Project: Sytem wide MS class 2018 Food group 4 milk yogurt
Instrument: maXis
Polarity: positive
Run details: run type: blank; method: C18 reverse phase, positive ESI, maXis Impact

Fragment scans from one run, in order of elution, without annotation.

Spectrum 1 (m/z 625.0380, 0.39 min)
{623.0324, 166}
{622.0292, 999}
{558.0173, 44}
{540.0063, 109}
{477.9890, 46}

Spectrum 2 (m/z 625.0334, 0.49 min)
{623.0319, 171}
{622.0289, 999}
{540.0063, 111}
{477.9889, 42}

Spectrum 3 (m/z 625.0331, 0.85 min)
{623.0315, 174}
{622.0286, 999}
{558.0159, 44}
{540.0054, 115}
{477.9891, 49}

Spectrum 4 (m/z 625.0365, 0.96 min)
{623.0327, 182}
{622.0293, 999}
{558.0162, 43}
{540.0063, 119}
{477.9901, 51}

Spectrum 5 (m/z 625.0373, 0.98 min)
{623.0323, 183}
{622.0289, 999}
{558.0156, 42}
{540.0059, 112}

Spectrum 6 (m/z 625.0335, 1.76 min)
{623.0323, 166}
{622.0289, 999}
{558.0165, 40}
{540.0055, 110}
{477.9884, 49}

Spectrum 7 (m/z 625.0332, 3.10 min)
{623.0323, 181}
{622.0288, 999}
{558.0161, 41}
{540.0062, 112}
{477.9889, 41}

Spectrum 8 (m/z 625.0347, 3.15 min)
{623.0311, 169}
{622.0291, 999}
{540.0058, 114}
{477.9901, 43}

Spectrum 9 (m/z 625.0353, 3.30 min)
{623.0314, 178}
{622.0289, 999}
{540.0059, 118}
{477.9900, 44}

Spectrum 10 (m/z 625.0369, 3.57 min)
{623.0315, 177}
{622.0286, 999}
{558.0150, 44}
{540.0054, 130}
{477.9892, 46}

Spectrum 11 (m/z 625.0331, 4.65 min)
{623.0326, 173}
{622.0294, 999}
{540.0064, 109}
{477.9890, 43}

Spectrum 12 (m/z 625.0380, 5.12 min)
{623.0312, 173}
{622.0287, 999}
{540.0068, 119}

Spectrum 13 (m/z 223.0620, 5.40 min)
{211.0046, 142}
{209.0111, 999}
{207.0316, 336}
{196.9785, 136}
{190.9995, 467}

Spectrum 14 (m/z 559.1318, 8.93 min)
{559.1320, 999}
{375.0862, 26}
{357.0704, 92}
{356.0694, 30}
{355.0667, 58}
{302.0612, 24}
{301.0610, 63}
{300.0638, 59}
{299.0611, 40}
{287.0116, 52}
{286.0120, 30}
{285.0117, 56}
{281.0518, 28}
{269.0020, 28}
{227.0417, 35}
{226.0423, 47}
{225.0444, 93}
{224.0615, 38}
{223.0636, 95}

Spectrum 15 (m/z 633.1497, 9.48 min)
{633.1495, 999}
{373.1003, 42}
{361.0306, 67}
{357.0731, 99}
{356.0748, 76}
{355.0677, 82}
{301.0591, 40}
{299.0610, 56}
{287.0055, 55}
{285.0079, 56}
{227.0383, 42}
{225.0555, 62}
{223.0671, 40}

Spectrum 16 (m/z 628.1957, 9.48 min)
{429.0868, 95}
{373.0808, 69}
{372.1052, 81}
{371.1015, 182}
{361.0233, 104}
{359.0292, 253}
{357.0664, 212}
{356.0691, 268}
{355.0696, 999}
{301.0643, 66}
{300.0591, 108}
{299.0622, 526}
{286.0139, 122}
{285.0114, 380}
{281.0527, 105}
{226.0454, 62}
{225.0431, 387}
{224.0677, 77}
{223.0639, 460}
{167.0566, 72}
{149.0443, 72}
{73.0462, 60}

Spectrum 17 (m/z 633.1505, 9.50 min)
{633.1498, 999}
{373.1021, 23}
{361.0273, 35}
{359.0308, 23}
{358.0678, 23}
{357.0676, 163}
{356.0744, 74}
{355.0700, 74}
{301.0586, 81}
{300.0580, 30}
{299.0627, 86}
{287.0081, 47}
{286.0095, 58}
{285.0101, 72}
{281.0547, 23}
{268.9951, 20}
{227.0414, 33}
{226.0428, 37}
{225.0463, 42}
{224.0614, 36}
{223.0623, 56}
{167.0563, 41}

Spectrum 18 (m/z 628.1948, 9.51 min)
{429.0896, 80}
{373.0857, 59}
{372.1009, 66}
{371.1019, 173}
{360.0264, 78}
{359.0282, 249}
{357.0682, 146}
{356.0702, 372}
{355.0705, 999}
{301.0587, 67}
{300.0658, 103}
{299.0615, 627}
{286.0071, 97}
{285.0097, 511}
{282.0527, 58}
{281.0519, 120}
{266.9976, 86}
{226.0453, 92}
{225.0438, 474}
{224.0624, 126}
{223.0627, 581}
{149.0457, 91}

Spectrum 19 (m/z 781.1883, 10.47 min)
{781.1884, 999}
{431.0907, 18}
{372.1032, 19}
{371.0995, 18}
{361.0277, 23}
{360.0368, 14}
{359.0308, 42}
{358.0662, 24}
{357.0681, 63}
{356.0717, 52}
{355.0703, 82}
{301.0617, 31}
{300.0587, 25}
{299.0625, 61}
{287.0054, 20}
{286.0085, 20}
{285.0078, 53}
{226.0425, 19}
{225.0444, 26}
{224.0660, 15}
{223.0610, 33}
{167.0552, 14}

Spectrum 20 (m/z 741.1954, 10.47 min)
{429.0905, 158}
{416.0372, 127}
{415.0398, 265}
{361.0282, 83}
{360.0323, 184}
{359.0290, 701}
{356.0741, 89}
{355.0720, 156}
{345.9762, 81}
{344.9770, 179}
{341.0180, 86}
{301.0592, 123}
{300.0627, 387}
{299.0613, 999}
{285.0107, 88}
{281.0511, 208}
{239.0967, 315}
{225.0419, 312}
{221.0862, 75}
{167.0544, 338}
{149.0435, 267}
{73.0463, 100}

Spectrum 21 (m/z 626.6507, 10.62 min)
{625.0349, 130}
{624.0349, 788}
{623.0316, 999}
{622.0296, 60}
{560.0146, 48}
{559.0153, 53}
{542.0077, 53}
{541.0115, 189}
{540.0013, 77}
{478.9950, 51}
{476.9938, 46}
{456.9935, 44}

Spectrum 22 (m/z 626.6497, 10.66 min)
{625.0372, 59}
{624.0335, 690}
{623.0307, 999}
{559.0168, 60}
{542.0092, 99}
{541.0052, 196}
{540.0057, 53}
{478.9907, 60}
{394.9769, 51}

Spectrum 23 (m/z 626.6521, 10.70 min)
{624.0339, 700}
{623.0309, 999}
{559.0167, 72}
{542.0168, 44}
{541.0117, 124}
{478.9911, 65}
{477.9859, 47}
{190.9023, 42}

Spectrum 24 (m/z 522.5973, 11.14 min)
{522.5999, 999}
{190.8975, 52}

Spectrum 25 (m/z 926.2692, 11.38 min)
{446.1204, 99}
{445.1223, 149}
{430.0848, 187}
{429.0871, 478}
{373.0928, 222}
{372.1006, 215}
{371.1012, 529}
{360.0266, 165}
{359.0275, 632}
{357.0691, 409}
{356.0714, 420}
{355.0696, 999}
{341.0162, 106}
{300.0721, 146}
{299.0578, 456}
{297.0856, 165}
{285.0093, 258}
{281.0515, 110}
{225.0412, 187}
{223.0629, 191}
{221.0824, 107}
{167.0557, 184}

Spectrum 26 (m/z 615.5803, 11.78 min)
{615.5786, 999}
{237.9822, 52}

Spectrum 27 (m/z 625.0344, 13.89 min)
{623.0318, 173}
{622.0289, 999}
{558.0165, 41}
{540.0060, 120}
{477.9893, 43}

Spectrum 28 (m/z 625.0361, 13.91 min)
{623.0320, 180}
{622.0292, 999}
{540.0065, 114}
{477.9889, 45}
